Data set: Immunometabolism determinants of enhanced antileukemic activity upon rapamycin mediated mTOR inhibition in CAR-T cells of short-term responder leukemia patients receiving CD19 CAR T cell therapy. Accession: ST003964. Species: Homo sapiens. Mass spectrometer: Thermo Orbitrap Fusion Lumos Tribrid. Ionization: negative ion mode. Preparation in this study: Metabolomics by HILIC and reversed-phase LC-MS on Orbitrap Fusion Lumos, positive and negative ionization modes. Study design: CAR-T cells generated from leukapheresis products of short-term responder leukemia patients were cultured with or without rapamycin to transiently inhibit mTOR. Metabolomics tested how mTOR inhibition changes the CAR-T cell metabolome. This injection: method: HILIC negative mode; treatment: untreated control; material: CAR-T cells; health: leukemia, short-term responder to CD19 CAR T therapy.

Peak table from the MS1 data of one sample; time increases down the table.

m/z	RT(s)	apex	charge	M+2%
113.989	614	7.3e4	-	-
99.926	614	6.7e4	-	-
235.954	614	2.3e5	-	-
352.022	614	8.4e4	-	-
313.931	614	7.6e4	-	-
327.001	614	7.2e4	-	-
115.004	615	1.2e5	-	-
239.945	615	4.2e4	-	-
325.003	615	1.8e5	-	-
134.895	615	1.6e5	-	-
170.833	615	1.6e5	-	-
309.029	615	1.4e5	-	-
168.836	615	1.2e5	-	-
172.831	615	9.1e4	-	-
263.950	615	8.5e4	-	-
162.839	615	8.3e4	-	-
160.842	615	8.0e4	-	-
94.925	615	7.3e4	-	-
192.959	615	7.3e4	-	-
191.020	615	6.4e4	-	-
136.892	615	5.4e4	-	-
119.017	616	4.4e5	-	-
129.031	616	3.3e5	1	-
115.040	616	1.9e5	-	-
129.056	616	1.6e5	-	-
86.025	616	1.4e5	-	-
119.947	616	1.1e5	-	-
236.971	616	6.6e4	-	-
114.020	616	5.7e4	-	-
234.976	616	1.7e5	-	-
221.060	616	1.6e5	-	-
145.051	616	7.5e4	-	-
286.000	616	7.1e4	-	-
309.094	616	6.4e4	-	-
290.969	616	5.6e4	-	-
131.035	617	1.7e5	-	-
129.019	617	1.1e5	-	-
201.026	617	1.1e5	1	18
99.009	617	7.1e4	-	-
311.026	617	4.9e4	-	-
273.053	617	4.4e4	-	-
78.959	617	4.1e4	-	-
336.048	617	6.0e4	-	-
96.970	618	1.0e5	-	-
85.004	618	4.3e5	-	-
132.868	618	8.4e4	-	-
195.045	618	7.1e4	-	-
100.004	618	5.7e4	-	-
158.939	619	4.8e5	-	-
218.033	619	1.8e5	-	-
92.928	619	1.0e5	-	-
134.865	619	6.2e4	-	-
122.976	619	4.5e4	-	-
269.081	620	2.0e5	1	-
159.066	620	8.7e4	-	-
215.045	620	5.3e4	-	-
215.023	620	4.7e4	-	-
96.976	620	2.9e5	-	-
121.030	620	2.2e5	-	-
333.074	620	2.1e5	1	-
115.040	620	2.0e5	-	-
211.076	620	9.3e4	-	-
337.054	620	5.4e4	-	-
261.979	620	4.2e4	-	-
165.019	621	3.0e5	1	-
87.009	621	3.0e5	-	-
250.087	621	1.6e5	-	-
103.004	621	1.1e5	1	-
268.068	621	7.3e4	-	-
144.030	621	4.2e5	1	-
126.020	621	3.8e5	1	-
88.004	621	2.2e5	-	-
131.035	621	2.0e5	-	-
72.993	621	1.4e5	-	-
94.981	621	1.4e5	-	-
82.030	621	8.1e4	-	-
96.976	622	3.2e5	-	-
156.997	622	2.0e5	-	-
254.961	622	1.4e5	-	-
299.006	622	1.2e5	-	-
170.007	622	1.0e5	-	-
226.033	622	5.2e4	-	-
314.929	622	5.0e4	-	-
201.989	622	4.8e4	-	-
118.970	622	9.8e4	-	-
103.040	622	9.2e4	-	-
358.946	622	6.4e4	-	-
276.943	622	5.5e4	-	-
255.072	622	4.7e4	-	-
336.964	622	4.2e4	-	-
293.049	623	2.2e5	-	-
269.088	623	1.4e5	-	-
403.000	623	1.3e5	-	-
345.016	623	7.2e4	-	-
381.009	623	5.9e4	-	-
356.090	623	4.6e4	-	-
300.057	623	4.5e4	-	-
334.013	623	4.1e4	-	-
71.014	623	3.8e5	-	-
87.009	623	3.4e5	-	-
143.991	623	3.1e5	-	-
225.062	623	9.8e4	-	-
95.014	623	7.6e4	-	-
125.024	623	5.9e4	-	-
427.019	623	5.2e4	-	-
99.045	623	5.0e4	-	-
161.046	624	4.4e5	-	-
85.004	624	4.2e5	-	-
194.989	624	2.4e5	-	-
85.030	624	1.5e5	-	-
239.060	624	7.4e4	-	-
264.992	624	5.3e4	-	-
304.185	624	4.1e5	-	-
320.997	624	1.3e5	-	-
485.003	624	6.7e4	-	-
239.077	625	5.2e5	-	-
698.144	625	1.7e5	-	-
238.093	625	1.6e5	-	-
534.138	626	3.8e5	-	-
321.080	626	3.2e5	-	-
261.059	626	9.7e4	-	-
75.009	626	3.8e5	-	-
616.142	626	2.6e5	-	-
473.331	626	1.5e5	-	-
118.970	627	3.4e5	-	-
276.992	627	2.5e5	-	-
99.006	627	1.8e5	-	-
70.339	627	1.2e5	-	-
280.979	627	4.1e5	-	-
171.028	627	3.4e5	-	-
210.008	627	2.5e5	-	-
97.027	627	1.4e5	-	-
223.030	628	5.2e5	-	-
362.982	628	4.4e5	-	-
250.087	628	2.1e5	-	-
358.995	628	1.7e5	-	-
155.033	628	5.3e5	-	-
526.988	628	1.7e5	-	-
308.031	629	5.1e5	-	-
223.036	629	4.2e5	-	-
140.787	629	3.7e5	-	-
472.037	629	3.3e5	-	-
139.236	629	2.9e5	-	-
140.008	629	1.6e5	-	-
319.038	630	2.9e5	-	-
783.027	630	2.8e5	-	-
139.234	630	2.8e5	-	-
797.546	630	2.5e5	-	-
117.257	630	2.5e5	-	-
444.986	630	2.1e5	-	-
691.199	630	1.5e5	-	-
364.980	630	1.4e5	-	-
137.758	630	1.3e5	-	-
282.976	630	1.2e5	-	-
76.256	630	4.9e5	-	-
127.997	630	3.6e5	-	-
79.449	630	2.7e5	-	-
96.756	631	4.2e5	-	-
82.003	631	3.9e5	-	-
76.257	631	3.8e5	-	-
756.042	631	3.3e5	-	-
96.758	631	3.2e5	-	-
70.339	631	2.7e5	-	-
401.041	631	2.5e5	-	-
141.247	631	2.4e5	-	-
117.260	631	2.0e5	-	-
178.295	631	2.3e5	-	-
73.029	632	4.4e5	-	-
237.036	632	1.5e5	-	-
239.077	633	2.0e5	-	-
534.023	634	5.4e5	1	-
87.009	634	4.1e5	-	-
473.330	634	1.3e5	-	-
114.920	634	8.7e4	-	-
266.082	634	5.3e5	-	-
271.004	634	3.0e5	-	-
94.981	634	2.5e5	-	-
125.007	634	1.7e5	-	-
141.040	634	8.6e4	-	-
616.027	635	3.1e5	1	-
208.985	635	2.0e5	-	-
698.030	635	1.8e5	-	-
526.834	635	1.2e5	-	-
780.033	635	1.0e5	-	-
165.041	635	9.0e4	-	-
299.006	635	6.0e4	-	-
194.989	635	2.6e5	-	-
139.236	635	7.1e4	-	-
221.155	636	1.1e5	-	-
320.997	636	6.7e4	-	-
417.324	636	5.7e4	-	-
390.001	636	4.7e4	-	-
128.035	637	1.9e5	-	-
264.992	637	9.1e4	-	-
170.007	637	8.6e4	-	-
88.004	637	8.2e4	-	-
403.000	637	4.6e4	-	-
313.079	637	4.4e4	-	-
165.075	637	4.5e4	-	-
178.295	638	4.1e4	-	-
